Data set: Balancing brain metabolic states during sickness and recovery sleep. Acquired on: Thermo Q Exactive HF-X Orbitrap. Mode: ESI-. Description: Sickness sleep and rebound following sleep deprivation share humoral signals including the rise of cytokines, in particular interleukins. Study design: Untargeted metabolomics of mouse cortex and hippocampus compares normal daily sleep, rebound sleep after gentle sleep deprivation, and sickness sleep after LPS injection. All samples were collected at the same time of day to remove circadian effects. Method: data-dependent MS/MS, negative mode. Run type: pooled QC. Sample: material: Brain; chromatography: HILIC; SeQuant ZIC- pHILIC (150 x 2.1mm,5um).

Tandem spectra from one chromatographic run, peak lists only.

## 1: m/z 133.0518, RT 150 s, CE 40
65.014:40 / 73.029:46 / 100.933:196 / 106.041:33 / 115.921:1000 / 116.921:37 / 117.919:47 / 133.052:47

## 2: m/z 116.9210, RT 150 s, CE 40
99.926:1000

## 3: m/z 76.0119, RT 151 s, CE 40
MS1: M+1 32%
51.650:99 / 52.957:103 / 55.798:79 / 76.012:1000

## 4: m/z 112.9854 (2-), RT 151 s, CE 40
68.996:1000 / 85.030:32 / 112.986:44

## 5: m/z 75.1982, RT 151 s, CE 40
52.624:769 / 55.429:780 / 67.237:1000 / 70.771:997

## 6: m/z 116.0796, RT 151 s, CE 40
99.926:1000

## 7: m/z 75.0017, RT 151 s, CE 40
55.739:881 / 70.363:1000

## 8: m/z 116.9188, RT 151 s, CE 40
99.926:1000

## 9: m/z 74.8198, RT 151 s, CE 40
54.089:732 / 54.812:911 / 56.660:835 / 56.766:778 / 71.343:1000

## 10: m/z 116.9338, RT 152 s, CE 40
99.926:1000

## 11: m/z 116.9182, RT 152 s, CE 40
99.926:1000

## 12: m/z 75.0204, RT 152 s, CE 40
71.262:1000 / 71.714:937

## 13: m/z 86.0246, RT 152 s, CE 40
63.439:180 / 86.025:1000

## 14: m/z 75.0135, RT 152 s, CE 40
52.955:996 / 59.467:1000 / 67.774:956 / 72.542:890

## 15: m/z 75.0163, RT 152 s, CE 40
59.967:1000

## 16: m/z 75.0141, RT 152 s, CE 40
59.967:1000

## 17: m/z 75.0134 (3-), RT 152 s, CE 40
59.967:1000 / 93.001:249

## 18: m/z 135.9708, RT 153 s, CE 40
109.942:1000 / 135.971:223

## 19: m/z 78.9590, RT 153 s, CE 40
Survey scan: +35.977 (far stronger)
50.950:11 / 62.378:10 / 64.006:16 / 78.959:1000

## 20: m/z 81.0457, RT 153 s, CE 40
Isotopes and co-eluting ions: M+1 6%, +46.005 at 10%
54.960:33 / 62.964:54 / 65.014:72 / 78.959:1000 / 81.046:616

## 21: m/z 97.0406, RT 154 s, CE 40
76.970:35 / 78.959:1000 / 78.967:359

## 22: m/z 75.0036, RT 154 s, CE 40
56.173:1000 / 61.624:954 / 69.165:1000

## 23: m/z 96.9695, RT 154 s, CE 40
76.970:34 / 78.959:1000 / 78.967:383 / 96.969:193

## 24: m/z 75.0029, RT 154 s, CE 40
59.967:1000

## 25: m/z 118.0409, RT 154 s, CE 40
100.926:1000 / 101.924:65

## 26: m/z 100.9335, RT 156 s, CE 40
57.034:35 / 100.933:1000

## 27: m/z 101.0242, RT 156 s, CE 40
57.034:1000

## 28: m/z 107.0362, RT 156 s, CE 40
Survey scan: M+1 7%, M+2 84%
64.007:80 / 65.014:914 / 65.999:29 / 66.010:43 / 66.018:29 / 97.931:84 / 99.926:430 / 107.036:1000

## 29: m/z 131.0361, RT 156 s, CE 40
65.014:78 / 87.045:34 / 89.015:74 / 100.934:1000 / 101.934:44 / 115.921:643 / 116.920:31 / 131.036:270

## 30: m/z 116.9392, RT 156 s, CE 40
99.926:1000

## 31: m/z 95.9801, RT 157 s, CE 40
68.014:34 / 77.970:1000 / 78.959:33 / 95.980:383

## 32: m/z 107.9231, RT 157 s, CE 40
65.014:60 / 65.998:71 / 66.018:38 / 81.046:79 / 99.926:1000 / 100.926:92

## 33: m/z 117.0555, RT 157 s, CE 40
99.926:1000 / 100.926:39

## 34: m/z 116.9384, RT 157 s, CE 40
99.926:1000

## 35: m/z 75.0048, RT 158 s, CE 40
51.012:48 / 57.305:56 / 59.687:63 / 59.967:55 / 70.711:54 / 72.974:60 / 75.009:1000

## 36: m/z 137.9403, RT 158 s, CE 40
96.057:60 / 108.022:1000 / 111.937:504 / 137.940:258

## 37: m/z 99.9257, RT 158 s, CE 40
58.030:91 / 99.926:1000

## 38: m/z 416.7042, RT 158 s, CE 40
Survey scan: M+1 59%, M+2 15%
116.928:302 / 199.851:524 / 216.854:1000 / 216.878:42 / 230.828:34

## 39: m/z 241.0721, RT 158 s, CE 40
64.023:30 / 79.957:122 / 116.928:47 / 176.994:73 / 184.002:1000 / 197.154:44 / 225.025:81 / 241.072:932

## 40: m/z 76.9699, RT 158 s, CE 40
59.985:171 / 61.964:7 / 76.970:1000

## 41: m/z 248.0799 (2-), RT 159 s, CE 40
79.957:123 / 93.034:77 / 137.024:61 / 176.994:102 / 184.002:1000 / 184.503:517 / 185.000:126 / 191.009:41 / 248.080:947 / 287.038:38

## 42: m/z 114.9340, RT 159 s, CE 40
71.014:8 / 71.050:15 / 97.931:187 / 114.934:1000

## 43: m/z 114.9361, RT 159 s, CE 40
71.014:9 / 71.050:10 / 97.931:191 / 99.925:12 / 114.934:1000

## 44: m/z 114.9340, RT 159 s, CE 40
71.050:11 / 97.931:184 / 99.926:10 / 114.934:1000

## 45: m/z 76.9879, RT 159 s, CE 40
59.985:1000

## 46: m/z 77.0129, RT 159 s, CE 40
59.985:1000 / 61.964:30 / 77.013:121

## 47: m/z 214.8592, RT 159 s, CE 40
114.934:386 / 116.928:359 / 197.857:1000 / 214.859:722

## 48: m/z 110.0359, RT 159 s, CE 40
66.035:253 / 67.030:171 / 68.014:346 / 68.034:219 / 77.969:193 / 110.036:1000

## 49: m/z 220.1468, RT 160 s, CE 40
51.006:9 / 61.966:9 / 72.989:10 / 117.929:24 / 118.926:22 / 133.066:13 / 146.825:10 / 148.052:55 / 197.931:12 / 202.852:37 / 205.123:247 / 206.178:13 / 220.147:1000

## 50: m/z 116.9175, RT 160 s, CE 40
99.926:1000

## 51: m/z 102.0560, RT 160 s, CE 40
73.029:697 / 100.041:102 / 102.056:1000
